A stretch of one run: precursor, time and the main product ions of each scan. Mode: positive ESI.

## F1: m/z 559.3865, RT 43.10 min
peakList <- data.frame(x = c(56.023, 153.080, 174.090, 187.119, 377.280, 390.349, 466.424, 544.350, 556.465, 557.354, 557.372, 557.388, 557.443, 559.381),
  relInt = c(13, 18, 14, 14, 15, 21, 15, 16, 26, 16, 23, 15, 16, 100))

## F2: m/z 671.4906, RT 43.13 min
peakList <- data.frame(x = c(247.114, 263.245, 265.142, 317.203, 357.212, 427.275, 472.360, 629.598, 658.412, 668.947, 669.450, 669.485, 669.618, 671.496),
  relInt = c(10, 10, 16, 10, 9, 9, 10, 10, 11, 10, 12, 24, 12, 100))

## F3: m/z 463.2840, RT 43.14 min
peakList <- data.frame(x = c(145.069, 153.992, 244.002, 293.228, 297.681, 352.213, 355.219, 402.240, 417.261, 460.385, 460.718, 461.322, 461.389, 463.285),
  relInt = c(12, 12, 14, 12, 12, 15, 24, 11, 12, 16, 13, 17, 14, 100))

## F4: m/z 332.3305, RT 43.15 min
peakList <- data.frame(x = c(109.098, 121.117, 157.057, 167.865, 181.156, 210.965, 226.227, 232.890, 240.271, 280.928, 312.128, 317.300, 319.122, 332.329),
  relInt = c(12, 16, 15, 11, 13, 14, 15, 17, 14, 14, 15, 15, 14, 100))

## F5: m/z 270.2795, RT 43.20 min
peakList <- data.frame(x = c(133.085, 136.130, 148.975, 153.136, 205.770, 223.852, 229.980, 231.098, 251.103, 252.151, 268.188, 268.299, 270.279),
  relInt = c(11, 5, 12, 12, 4, 9, 14, 10, 18, 12, 11, 6, 100))

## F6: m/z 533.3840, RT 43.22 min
peakList <- data.frame(x = c(55.983, 109.102, 141.138, 162.086, 202.127, 226.128, 261.140, 503.556, 507.273, 514.376, 530.365, 531.178, 531.388, 533.381),
  relInt = c(19, 21, 22, 22, 26, 21, 27, 23, 21, 23, 33, 24, 49, 100))

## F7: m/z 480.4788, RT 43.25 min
peakList <- data.frame(x = c(188.045, 252.260, 280.289, 315.294, 413.225, 415.354, 417.322, 462.467, 463.472, 464.322, 470.293, 478.327, 478.398, 480.479),
  relInt = c(33, 59, 39, 39, 34, 33, 33, 100, 41, 41, 38, 52, 33, 81))

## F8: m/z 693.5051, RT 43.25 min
peakList <- data.frame(x = c(164.068, 207.216, 266.290, 319.243, 328.161, 349.237, 351.250, 406.250, 489.326, 605.423, 690.520, 690.579, 691.454, 691.523),
  relInt = c(15, 16, 17, 15, 17, 21, 34, 15, 16, 34, 19, 16, 100, 25))

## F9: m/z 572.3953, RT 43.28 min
peakList <- data.frame(x = c(129.985, 166.082, 218.117, 232.125, 234.144, 252.239, 390.349, 417.769, 439.250, 537.821, 556.365, 558.396, 570.553, 572.397),
  relInt = c(34, 31, 95, 29, 39, 27, 27, 29, 32, 28, 53, 35, 35, 100))

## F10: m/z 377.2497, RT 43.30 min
peakList <- data.frame(x = c(163.074, 166.130, 172.109, 179.024, 179.123, 192.138, 194.050, 278.252, 285.708, 337.258, 344.254, 375.175, 375.275, 375.317),
  relInt = c(60, 88, 72, 78, 100, 59, 62, 52, 67, 57, 84, 55, 88, 66))

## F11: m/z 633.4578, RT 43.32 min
peakList <- data.frame(x = c(116.104, 192.182, 203.134, 263.176, 305.197, 495.443, 615.425, 616.582, 622.350, 630.540, 631.395, 631.431, 631.477, 633.456),
  relInt = c(14, 16, 14, 14, 15, 20, 15, 14, 17, 15, 26, 34, 38, 100))

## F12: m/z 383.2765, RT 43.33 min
peakList <- data.frame(x = c(60.042, 118.090, 135.111, 149.133, 185.114, 191.084, 193.187, 200.062, 294.202, 309.141, 324.275, 338.339, 381.339, 383.277),
  relInt = c(39, 25, 31, 35, 25, 33, 35, 24, 34, 26, 27, 38, 24, 100))

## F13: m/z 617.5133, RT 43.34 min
peakList <- data.frame(x = c(151.081, 151.103, 216.139, 253.101, 313.273, 358.294, 399.385, 421.319, 435.754, 614.517, 615.443, 615.475, 615.512, 617.505),
  relInt = c(23, 21, 21, 23, 20, 23, 24, 23, 20, 29, 47, 42, 40, 100))

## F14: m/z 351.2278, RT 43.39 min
peakList <- data.frame(x = c(109.046, 125.001, 131.144, 166.133, 193.109, 205.040, 245.261, 265.194, 294.137, 307.124, 344.703, 349.184, 349.269, 351.226),
  relInt = c(25, 31, 19, 19, 24, 18, 20, 24, 16, 16, 21, 19, 35, 100))

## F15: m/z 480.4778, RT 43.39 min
peakList <- data.frame(x = c(141.135, 204.147, 252.271, 280.195, 416.245, 441.155, 455.469, 462.464, 463.307, 463.474, 464.465, 477.354, 478.339, 480.479),
  relInt = c(26, 25, 28, 21, 20, 20, 26, 41, 20, 20, 19, 23, 23, 100))

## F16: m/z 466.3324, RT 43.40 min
peakList <- data.frame(x = c(79.050, 165.096, 166.091, 203.106, 326.183, 340.190, 341.190, 359.296, 408.280, 417.253, 428.360, 463.293, 464.288, 466.333),
  relInt = c(27, 100, 31, 41, 29, 82, 37, 27, 33, 55, 64, 43, 69, 99))

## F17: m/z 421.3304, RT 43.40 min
peakList <- data.frame(x = c(55.909, 123.044, 128.906, 155.146, 163.081, 277.214, 351.234, 352.242, 352.372, 389.301, 390.301, 419.200, 419.283, 419.316),
  relInt = c(33, 32, 31, 42, 42, 34, 100, 33, 37, 60, 37, 35, 66, 64))

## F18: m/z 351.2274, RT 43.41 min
peakList <- data.frame(x = c(133.025, 184.080, 253.130, 261.242, 280.258, 303.164, 308.334, 311.267, 313.280, 324.121, 331.302, 335.201, 349.273, 351.229),
  relInt = c(14, 17, 15, 21, 14, 18, 16, 19, 21, 18, 17, 20, 23, 100))

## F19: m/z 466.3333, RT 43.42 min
peakList <- data.frame(x = c(121.100, 165.092, 268.177, 322.223, 340.193, 341.191, 417.249, 417.275, 427.357, 428.360, 429.361, 463.285, 464.306, 466.337),
  relInt = c(29, 45, 37, 35, 65, 50, 31, 30, 40, 100, 41, 41, 47, 57))

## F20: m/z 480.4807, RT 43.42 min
peakList <- data.frame(x = c(189.044, 201.130, 252.266, 284.968, 322.219, 362.295, 370.176, 445.107, 462.466, 463.114, 463.384, 463.470, 466.346, 480.477),
  relInt = c(29, 31, 28, 31, 27, 29, 28, 32, 80, 32, 29, 30, 29, 100))

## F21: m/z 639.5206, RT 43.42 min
peakList <- data.frame(x = c(113.115, 127.033, 239.125, 248.018, 318.199, 326.237, 357.881, 523.420, 529.378, 568.971, 594.173, 597.287, 637.492, 639.516),
  relInt = c(25, 26, 30, 30, 24, 25, 30, 29, 26, 24, 26, 26, 63, 100))

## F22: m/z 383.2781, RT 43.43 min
peakList <- data.frame(x = c(49.949, 123.083, 147.114, 252.273, 265.262, 284.304, 301.332, 363.240, 367.366, 380.232, 381.256, 381.286, 381.325, 383.279),
  relInt = c(50, 47, 36, 37, 40, 41, 42, 35, 37, 35, 100, 87, 44, 81))

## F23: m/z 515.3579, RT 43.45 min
peakList <- data.frame(x = c(202.121, 217.933, 218.153, 218.176, 242.922, 254.121, 313.211, 394.245, 413.294, 427.337, 453.346, 497.297, 513.346, 515.352),
  relInt = c(20, 18, 21, 21, 17, 18, 18, 19, 20, 19, 21, 18, 37, 100))

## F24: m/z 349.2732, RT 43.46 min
peakList <- data.frame(x = c(155.005, 237.878, 238.178, 246.905, 297.033, 304.381, 326.786, 331.194, 332.150, 332.197, 332.280, 347.166, 347.261, 349.272),
  relInt = c(14, 15, 17, 22, 19, 14, 19, 16, 34, 16, 22, 14, 15, 100))

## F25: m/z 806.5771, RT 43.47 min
peakList <- data.frame(x = c(146.984, 203.012, 447.270, 483.270, 485.358, 623.500, 624.506, 625.539, 669.641, 747.477, 749.502, 803.533, 804.571, 804.630),
  relInt = c(75, 85, 79, 78, 85, 87, 90, 75, 75, 100, 84, 84, 87, 87))

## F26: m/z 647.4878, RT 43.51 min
peakList <- data.frame(x = c(176.152, 264.269, 271.104, 333.236, 337.233, 338.237, 578.513, 604.308, 644.402, 644.473, 645.438, 645.476, 645.515, 647.485),
  relInt = c(12, 13, 12, 19, 45, 26, 17, 12, 13, 20, 18, 29, 12, 100))

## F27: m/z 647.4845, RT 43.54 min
peakList <- data.frame(x = c(176.186, 209.106, 264.268, 333.249, 337.233, 377.229, 434.200, 469.284, 528.898, 561.396, 645.337, 645.461, 645.516, 647.485),
  relInt = c(17, 13, 24, 17, 68, 16, 13, 13, 16, 16, 14, 24, 25, 100))

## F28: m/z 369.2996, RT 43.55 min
peakList <- data.frame(x = c(149.135, 191.218, 210.168, 239.232, 245.261, 263.229, 266.289, 297.194, 323.254, 324.332, 351.321, 355.294, 367.156, 367.273),
  relInt = c(50, 45, 42, 42, 39, 55, 44, 52, 54, 38, 48, 50, 45, 100))

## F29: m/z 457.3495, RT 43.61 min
peakList <- data.frame(x = c(121.099, 147.112, 149.087, 165.089, 172.071, 174.099, 194.990, 259.887, 313.270, 339.261, 441.343, 454.282, 455.288, 457.351),
  relInt = c(21, 23, 19, 20, 25, 20, 22, 25, 23, 26, 21, 20, 22, 100))

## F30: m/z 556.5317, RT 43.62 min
peakList <- data.frame(x = c(168.071, 266.280, 351.239, 500.841, 539.518, 553.192, 553.342, 553.365, 553.381, 553.852, 554.367, 554.443, 554.881, 556.533),
  relInt = c(12, 19, 17, 12, 18, 13, 16, 12, 15, 13, 100, 19, 37, 17))

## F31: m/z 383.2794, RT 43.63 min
peakList <- data.frame(x = c(56.023, 126.042, 149.133, 158.962, 189.163, 195.149, 201.167, 227.182, 320.267, 367.329, 380.307, 381.256, 381.302, 383.278),
  relInt = c(18, 18, 15, 16, 18, 16, 15, 15, 19, 30, 16, 23, 53, 100))

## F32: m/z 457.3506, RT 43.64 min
peakList <- data.frame(x = c(102.960, 161.082, 186.899, 189.072, 193.085, 351.225, 388.188, 415.367, 419.364, 454.279, 454.347, 455.323, 455.441, 457.347),
  relInt = c(25, 25, 23, 23, 33, 26, 24, 26, 26, 32, 26, 38, 24, 100))

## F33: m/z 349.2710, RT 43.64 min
peakList <- data.frame(x = c(85.046, 87.000, 130.081, 137.127, 171.116, 284.063, 304.267, 309.919, 345.092, 346.923, 347.164, 347.249, 347.301, 349.272),
  relInt = c(9, 8, 13, 8, 9, 8, 10, 8, 15, 8, 14, 18, 9, 100))

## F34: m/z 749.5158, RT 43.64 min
peakList <- data.frame(x = c(184.078, 273.158, 364.261, 385.269, 588.580, 605.559, 606.553, 608.508, 696.546, 709.374, 710.396, 747.543, 747.563, 749.513),
  relInt = c(40, 29, 53, 30, 26, 34, 32, 28, 26, 54, 39, 28, 43, 100))

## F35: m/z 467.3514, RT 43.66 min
peakList <- data.frame(x = c(171.103, 191.115, 219.174, 225.113, 268.174, 317.197, 325.265, 400.297, 422.353, 447.317, 449.338, 465.268, 465.326, 465.375),
  relInt = c(44, 53, 48, 43, 100, 43, 45, 45, 43, 43, 59, 83, 43, 77))

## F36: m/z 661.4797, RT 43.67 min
peakList <- data.frame(x = c(235.288, 307.156, 365.190, 406.259, 523.469, 524.461, 658.436, 658.476, 658.496, 658.511, 659.366, 659.459, 659.519, 661.479),
  relInt = c(18, 16, 17, 17, 100, 31, 21, 33, 17, 30, 23, 26, 28, 47))

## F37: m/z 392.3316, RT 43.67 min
peakList <- data.frame(x = c(171.796, 172.112, 229.200, 234.158, 239.162, 243.201, 247.152, 249.173, 253.194, 265.298, 307.180, 363.300, 390.260, 392.331),
  relInt = c(21, 36, 20, 24, 18, 24, 20, 30, 19, 17, 17, 17, 17, 100))

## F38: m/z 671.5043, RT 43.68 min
peakList <- data.frame(x = c(164.010, 287.188, 297.239, 319.228, 389.239, 603.566, 629.330, 668.614, 669.430, 669.444, 669.494, 669.511, 669.534, 671.505),
  relInt = c(30, 28, 27, 31, 30, 26, 28, 47, 33, 48, 93, 32, 47, 100))

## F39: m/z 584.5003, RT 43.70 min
peakList <- data.frame(x = c(139.081, 166.056, 191.142, 273.226, 285.029, 356.223, 393.262, 398.268, 505.271, 511.251, 570.390, 582.339, 582.379, 584.502),
  relInt = c(28, 49, 35, 28, 41, 31, 34, 40, 30, 32, 35, 31, 34, 100))

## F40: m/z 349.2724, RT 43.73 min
peakList <- data.frame(x = c(135.002, 159.983, 226.896, 227.202, 286.719, 288.946, 292.292, 334.309, 344.135, 347.170, 347.203, 347.257, 347.344, 349.270),
  relInt = c(6, 6, 7, 9, 6, 8, 6, 5, 8, 5, 8, 7, 7, 100))

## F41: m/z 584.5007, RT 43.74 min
peakList <- data.frame(x = c(98.092, 117.094, 130.085, 149.137, 157.104, 166.047, 203.179, 261.190, 346.222, 439.236, 449.345, 543.401, 582.418, 584.493),
  relInt = c(24, 21, 23, 27, 22, 53, 21, 24, 23, 21, 27, 20, 20, 100))

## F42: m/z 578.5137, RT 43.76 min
peakList <- data.frame(x = c(147.117, 156.077, 166.085, 203.140, 226.957, 263.223, 286.217, 321.960, 575.435, 575.483, 576.382, 576.463, 576.896, 578.514),
  relInt = c(22, 18, 23, 19, 26, 18, 17, 20, 28, 19, 24, 98, 32, 100))

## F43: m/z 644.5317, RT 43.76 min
peakList <- data.frame(x = c(97.012, 197.079, 261.230, 339.292, 578.509, 579.534, 635.617, 640.947, 641.479, 641.533, 642.445, 642.519, 642.582, 644.528),
  relInt = c(31, 29, 29, 41, 27, 52, 28, 53, 49, 36, 68, 32, 44, 100))

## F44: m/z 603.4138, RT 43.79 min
peakList <- data.frame(x = c(184.075, 202.048, 216.071, 266.128, 321.111, 327.197, 414.326, 517.375, 561.380, 600.435, 601.437, 601.490, 601.558, 603.407),
  relInt = c(35, 35, 35, 32, 35, 32, 31, 44, 32, 41, 82, 100, 53, 87))

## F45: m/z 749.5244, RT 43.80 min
peakList <- data.frame(x = c(131.835, 266.283, 349.293, 385.311, 609.497, 709.365, 710.405, 711.376, 712.367, 746.597, 747.460, 747.501, 747.562, 749.513),
  relInt = c(43, 54, 57, 52, 54, 72, 42, 43, 38, 44, 46, 48, 41, 100))

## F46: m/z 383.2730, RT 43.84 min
peakList <- data.frame(x = c(108.080, 133.101, 139.980, 174.126, 179.176, 184.077, 201.158, 293.041, 341.705, 344.276, 365.315, 381.232, 381.258, 381.301),
  relInt = c(59, 74, 61, 64, 80, 79, 70, 80, 59, 93, 72, 97, 64, 100))

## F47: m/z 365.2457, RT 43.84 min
peakList <- data.frame(x = c(123.040, 126.053, 137.062, 143.079, 210.131, 218.161, 251.163, 254.918, 258.252, 259.132, 346.319, 363.276, 363.301, 365.245),
  relInt = c(24, 21, 24, 28, 30, 26, 30, 28, 22, 27, 23, 24, 24, 100))

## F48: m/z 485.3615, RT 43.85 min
peakList <- data.frame(x = c(135.891, 155.015, 158.969, 165.071, 189.165, 314.292, 342.297, 351.225, 352.250, 417.208, 427.361, 449.344, 483.344, 485.359),
  relInt = c(4, 4, 4, 4, 5, 4, 4, 10, 4, 4, 6, 4, 37, 100))

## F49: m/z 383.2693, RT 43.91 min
peakList <- data.frame(x = c(126.057, 203.182, 207.063, 207.212, 265.867, 273.206, 291.262, 338.343, 350.315, 359.055, 367.337, 374.261, 381.252, 383.265),
  relInt = c(22, 20, 21, 30, 21, 23, 19, 35, 20, 21, 39, 27, 21, 100))

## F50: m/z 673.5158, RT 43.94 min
peakList <- data.frame(x = c(180.111, 221.141, 337.233, 349.270, 373.276, 394.256, 424.116, 583.865, 601.383, 653.424, 670.738, 671.436, 671.484, 671.517),
  relInt = c(36, 36, 38, 42, 36, 39, 39, 39, 36, 40, 38, 77, 94, 100))

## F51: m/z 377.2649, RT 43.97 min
peakList <- data.frame(x = c(156.136, 158.190, 232.951, 242.984, 263.084, 263.177, 293.136, 304.717, 317.247, 320.324, 323.256, 375.226, 375.326, 377.262),
  relInt = c(7, 5, 6, 7, 8, 5, 7, 6, 7, 6, 8, 8, 9, 100))

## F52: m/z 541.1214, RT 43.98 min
peakList <- data.frame(x = c(104.990, 107.107, 149.045, 198.987, 282.059, 284.160, 301.170, 303.071, 327.963, 408.136, 527.126, 539.333, 539.427, 541.121),
  relInt = c(21, 26, 22, 27, 26, 26, 22, 24, 22, 25, 24, 24, 24, 100))

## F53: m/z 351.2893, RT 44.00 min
peakList <- data.frame(x = c(107.060, 137.160, 171.101, 212.249, 225.053, 279.038, 293.037, 302.791, 306.890, 307.065, 316.842, 349.189, 349.274, 351.288),
  relInt = c(7, 6, 6, 6, 6, 9, 8, 7, 6, 6, 7, 9, 100, 97))

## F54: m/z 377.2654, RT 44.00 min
peakList <- data.frame(x = c(105.974, 156.141, 173.932, 174.945, 209.791, 317.245, 317.274, 318.249, 360.195, 360.244, 375.094, 375.238, 375.281, 375.322),
  relInt = c(38, 44, 38, 41, 58, 42, 42, 100, 38, 55, 47, 41, 52, 56))

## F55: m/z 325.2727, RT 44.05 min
peakList <- data.frame(x = c(151.150, 210.036, 240.945, 243.222, 267.150, 267.270, 289.098, 310.303, 310.345, 311.300, 319.015, 323.152, 323.273, 325.268),
  relInt = c(38, 30, 32, 28, 35, 31, 44, 99, 25, 47, 32, 27, 33, 100))

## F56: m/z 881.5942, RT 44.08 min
peakList <- data.frame(x = c(296.231, 314.193, 445.258, 457.402, 485.365, 509.200, 596.478, 599.629, 685.427, 838.457, 878.592, 879.509, 879.604, 881.590),
  relInt = c(25, 26, 22, 22, 23, 40, 23, 23, 22, 22, 59, 28, 26, 100))

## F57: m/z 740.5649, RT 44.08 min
peakList <- data.frame(x = c(107.088, 158.962, 159.114, 164.002, 185.064, 290.835, 350.310, 599.484, 599.513, 600.513, 601.522, 737.504, 738.517, 738.536),
  relInt = c(58, 59, 56, 60, 75, 57, 66, 62, 85, 78, 86, 58, 99, 100))

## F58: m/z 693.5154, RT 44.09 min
peakList <- data.frame(x = c(135.120, 178.123, 348.297, 351.187, 352.246, 377.257, 379.247, 413.233, 689.476, 690.503, 691.463, 691.483, 691.533, 691.573),
  relInt = c(28, 27, 29, 36, 37, 27, 31, 27, 37, 54, 100, 44, 55, 32))

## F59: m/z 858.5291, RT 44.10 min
peakList <- data.frame(x = c(207.997, 340.267, 416.300, 441.328, 443.248, 488.856, 610.897, 653.569, 673.504, 855.625, 856.518, 856.563, 856.614, 858.521),
  relInt = c(59, 25, 23, 36, 25, 23, 23, 25, 24, 23, 39, 35, 31, 100))

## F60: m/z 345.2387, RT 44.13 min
peakList <- data.frame(x = c(166.123, 233.204, 249.164, 292.769, 293.287, 308.964, 311.296, 319.980, 327.201, 330.830, 332.166, 343.174, 343.274, 345.237),
  relInt = c(37, 28, 31, 11, 21, 45, 36, 14, 27, 30, 20, 30, 25, 100))

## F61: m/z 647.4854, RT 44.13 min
peakList <- data.frame(x = c(264.265, 349.179, 349.232, 349.264, 562.395, 578.523, 579.502, 625.417, 644.515, 644.594, 645.259, 645.420, 645.497, 647.487),
  relInt = c(50, 39, 30, 35, 40, 38, 31, 32, 58, 30, 30, 43, 42, 100))

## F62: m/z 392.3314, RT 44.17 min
peakList <- data.frame(x = c(106.062, 123.132, 155.010, 171.095, 172.142, 177.167, 178.126, 256.912, 314.376, 331.892, 345.183, 376.275, 378.314, 392.327),
  relInt = c(11, 12, 12, 13, 11, 13, 13, 13, 12, 13, 11, 13, 19, 100))

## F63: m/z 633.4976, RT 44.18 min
peakList <- data.frame(x = c(218.932, 250.130, 297.191, 299.275, 350.309, 352.104, 495.450, 539.339, 604.435, 630.370, 630.499, 631.368, 631.454, 633.493),
  relInt = c(39, 32, 31, 34, 34, 33, 100, 34, 31, 48, 50, 45, 75, 75))

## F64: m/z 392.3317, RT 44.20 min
peakList <- data.frame(x = c(98.062, 133.102, 149.024, 172.137, 177.111, 193.093, 267.182, 269.186, 349.136, 355.327, 375.314, 376.314, 377.310, 392.329),
  relInt = c(26, 38, 25, 24, 26, 27, 27, 26, 25, 30, 28, 26, 26, 100))

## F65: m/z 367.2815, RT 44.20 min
peakList <- data.frame(x = c(170.165, 175.153, 181.027, 199.969, 207.069, 239.121, 301.205, 313.175, 324.311, 327.185, 351.313, 365.256, 365.284, 367.278),
  relInt = c(20, 23, 17, 17, 21, 19, 32, 21, 24, 18, 26, 34, 27, 100))

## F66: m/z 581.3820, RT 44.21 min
peakList <- data.frame(x = c(149.026, 168.047, 215.141, 224.131, 301.213, 302.216, 387.196, 408.272, 468.861, 535.273, 578.498, 579.412, 579.500, 581.376),
  relInt = c(25, 28, 27, 32, 60, 36, 27, 31, 27, 27, 36, 30, 53, 100))

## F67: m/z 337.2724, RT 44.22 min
peakList <- data.frame(x = c(133.091, 163.137, 164.139, 184.115, 187.089, 202.129, 239.207, 266.143, 267.127, 268.259, 292.003, 299.048, 335.187, 337.270),
  relInt = c(24, 21, 22, 19, 17, 19, 16, 23, 23, 18, 18, 16, 26, 100))

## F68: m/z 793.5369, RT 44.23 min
peakList <- data.frame(x = c(111.115, 165.170, 184.072, 282.282, 350.302, 350.349, 465.328, 465.357, 466.358, 467.348, 789.621, 790.559, 791.573, 793.526),
  relInt = c(21, 23, 40, 24, 55, 28, 24, 28, 44, 25, 25, 65, 35, 100))

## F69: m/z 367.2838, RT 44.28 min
peakList <- data.frame(x = c(133.080, 165.089, 234.243, 245.217, 255.206, 263.261, 266.919, 301.215, 306.285, 307.183, 321.385, 365.268, 365.307, 367.283),
  relInt = c(18, 18, 18, 15, 16, 17, 14, 34, 17, 12, 18, 43, 16, 100))

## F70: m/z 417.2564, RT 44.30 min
peakList <- data.frame(x = c(112.088, 122.108, 137.062, 139.151, 149.026, 177.099, 191.111, 350.306, 361.842, 378.293, 401.336, 403.353, 407.296, 415.309),
  relInt = c(48, 51, 90, 46, 48, 53, 58, 100, 55, 44, 89, 43, 44, 81))

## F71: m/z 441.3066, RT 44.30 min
peakList <- data.frame(x = c(120.086, 131.046, 159.124, 165.168, 166.048, 187.105, 227.139, 288.274, 317.245, 375.159, 383.279, 438.298, 439.258, 439.311),
  relInt = c(64, 63, 66, 95, 82, 63, 85, 70, 62, 66, 64, 88, 100, 79))

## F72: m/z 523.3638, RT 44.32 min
peakList <- data.frame(x = c(130.169, 184.063, 222.236, 238.271, 255.168, 342.308, 375.760, 389.317, 431.924, 489.365, 492.837, 521.265, 521.410, 523.361),
  relInt = c(8, 8, 9, 8, 8, 8, 8, 10, 10, 10, 8, 8, 21, 100))

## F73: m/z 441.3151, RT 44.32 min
peakList <- data.frame(x = c(137.134, 138.053, 203.140, 266.286, 278.716, 280.238, 308.345, 371.160, 383.224, 396.331, 418.342, 439.323, 439.389, 441.313),
  relInt = c(17, 19, 17, 21, 19, 21, 20, 21, 22, 18, 23, 27, 17, 100))

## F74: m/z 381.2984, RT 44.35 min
peakList <- data.frame(x = c(145.947, 184.077, 193.060, 205.020, 249.213, 308.199, 309.303, 330.341, 341.162, 353.307, 365.285, 365.319, 379.282, 381.296),
  relInt = c(46, 32, 35, 40, 41, 43, 41, 32, 39, 33, 39, 32, 33, 100))

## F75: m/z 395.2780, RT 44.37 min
peakList <- data.frame(x = c(104.130, 133.098, 144.080, 145.041, 161.131, 201.172, 215.183, 222.095, 261.256, 268.175, 299.871, 393.205, 393.311, 395.278),
  relInt = c(31, 21, 24, 20, 32, 25, 28, 21, 22, 23, 21, 59, 23, 100))

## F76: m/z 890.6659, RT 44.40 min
peakList <- data.frame(x = c(146.984, 206.064, 301.201, 465.331, 465.360, 579.516, 685.616, 688.627, 707.602, 708.598, 709.609, 832.615, 833.582, 890.654),
  relInt = c(45, 21, 27, 27, 29, 20, 22, 25, 44, 21, 34, 23, 31, 100))

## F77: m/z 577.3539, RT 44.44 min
peakList <- data.frame(x = c(218.097, 281.038, 301.215, 302.208, 303.236, 467.876, 506.370, 518.270, 574.409, 575.285, 575.398, 575.432, 575.465, 577.348),
  relInt = c(15, 17, 35, 15, 36, 17, 18, 15, 48, 28, 35, 27, 18, 100))

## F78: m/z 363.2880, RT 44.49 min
peakList <- data.frame(x = c(165.094, 177.045, 183.102, 215.176, 217.129, 264.007, 313.291, 320.313, 343.276, 347.311, 360.349, 361.310, 361.384, 363.288),
  relInt = c(58, 28, 42, 39, 36, 41, 33, 43, 40, 42, 26, 77, 31, 100))

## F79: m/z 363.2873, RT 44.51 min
peakList <- data.frame(x = c(140.032, 149.033, 191.125, 210.893, 217.161, 255.874, 278.152, 284.301, 332.298, 345.202, 361.144, 361.233, 361.280, 363.287),
  relInt = c(17, 26, 17, 14, 15, 18, 21, 15, 16, 13, 14, 17, 38, 100))

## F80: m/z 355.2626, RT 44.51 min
peakList <- data.frame(x = c(135.122, 165.089, 177.132, 199.060, 226.169, 296.301, 296.348, 297.300, 332.070, 332.313, 339.287, 353.191, 353.310, 355.259),
  relInt = c(18, 19, 16, 15, 17, 23, 14, 15, 15, 18, 15, 19, 18, 100))

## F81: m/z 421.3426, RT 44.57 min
peakList <- data.frame(x = c(94.073, 123.046, 138.069, 145.062, 269.113, 314.034, 324.899, 400.328, 404.344, 413.298, 418.240, 418.324, 419.277, 419.335),
  relInt = c(45, 48, 44, 43, 43, 44, 43, 44, 45, 63, 42, 52, 43, 100))

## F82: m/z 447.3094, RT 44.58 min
peakList <- data.frame(x = c(95.051, 141.083, 181.089, 191.183, 377.241, 390.228, 431.241, 433.347, 444.192, 444.311, 445.238, 445.264, 445.325, 447.304),
  relInt = c(21, 20, 19, 20, 41, 21, 18, 21, 18, 25, 18, 17, 30, 100))

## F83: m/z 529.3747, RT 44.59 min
peakList <- data.frame(x = c(143.076, 193.178, 198.979, 207.095, 215.091, 218.156, 319.140, 335.150, 443.346, 512.321, 513.340, 526.359, 527.374, 529.370),
  relInt = c(18, 18, 26, 19, 22, 19, 19, 20, 18, 21, 33, 23, 21, 100))

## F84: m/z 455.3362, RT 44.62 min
peakList <- data.frame(x = c(196.114, 252.975, 326.182, 338.277, 367.358, 398.357, 408.288, 409.354, 422.386, 441.389, 452.321, 452.419, 453.311, 453.348),
  relInt = c(37, 39, 68, 43, 35, 39, 43, 36, 44, 37, 64, 34, 52, 100))

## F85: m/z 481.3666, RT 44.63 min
peakList <- data.frame(x = c(133.103, 218.127, 219.168, 252.173, 414.233, 414.266, 439.315, 441.303, 462.472, 466.344, 479.266, 479.347, 479.377, 481.366),
  relInt = c(17, 17, 16, 17, 22, 20, 28, 25, 39, 17, 38, 36, 21, 100))

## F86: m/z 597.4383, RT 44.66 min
peakList <- data.frame(x = c(104.110, 123.095, 135.003, 164.923, 319.293, 423.418, 501.373, 535.262, 594.415, 595.371, 595.423, 595.472, 595.582, 597.440),
  relInt = c(23, 21, 22, 21, 22, 24, 42, 22, 34, 28, 48, 46, 24, 100))

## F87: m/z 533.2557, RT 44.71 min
peakList <- data.frame(x = c(204.113, 314.162, 387.217, 408.209, 461.274, 463.274, 474.232, 476.255, 492.278, 530.296, 530.376, 531.377, 531.445, 533.256),
  relInt = c(8, 8, 7, 8, 8, 9, 9, 16, 8, 8, 13, 16, 9, 100))

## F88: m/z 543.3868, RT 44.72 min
peakList <- data.frame(x = c(167.054, 172.119, 173.125, 176.036, 183.140, 230.141, 253.159, 478.065, 523.394, 540.287, 541.346, 541.378, 541.425, 543.384),
  relInt = c(36, 45, 37, 37, 39, 42, 42, 44, 39, 40, 37, 57, 46, 100))

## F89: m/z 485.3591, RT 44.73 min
peakList <- data.frame(x = c(137.064, 144.079, 188.132, 191.101, 192.091, 198.073, 219.117, 313.293, 465.342, 482.360, 482.807, 483.293, 483.379, 485.359),
  relInt = c(9, 9, 11, 9, 12, 9, 10, 9, 10, 16, 9, 39, 50, 100))

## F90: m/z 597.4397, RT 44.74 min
peakList <- data.frame(x = c(104.105, 184.072, 199.118, 250.256, 323.155, 469.413, 494.406, 594.443, 594.461, 595.320, 595.382, 595.470, 595.532, 597.444),
  relInt = c(24, 31, 30, 25, 27, 26, 26, 35, 27, 36, 44, 52, 35, 100))

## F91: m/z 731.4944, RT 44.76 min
peakList <- data.frame(x = c(184.071, 305.243, 359.217, 363.286, 377.237, 591.573, 687.427, 727.515, 727.568, 728.485, 728.517, 729.517, 729.574, 731.495),
  relInt = c(100, 46, 53, 62, 49, 64, 65, 48, 80, 58, 48, 56, 53, 89))

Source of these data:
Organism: Mus musculus
Instrument: maXis
Material: feces
Title: Autism MIA mouse model 20140808
MassIVE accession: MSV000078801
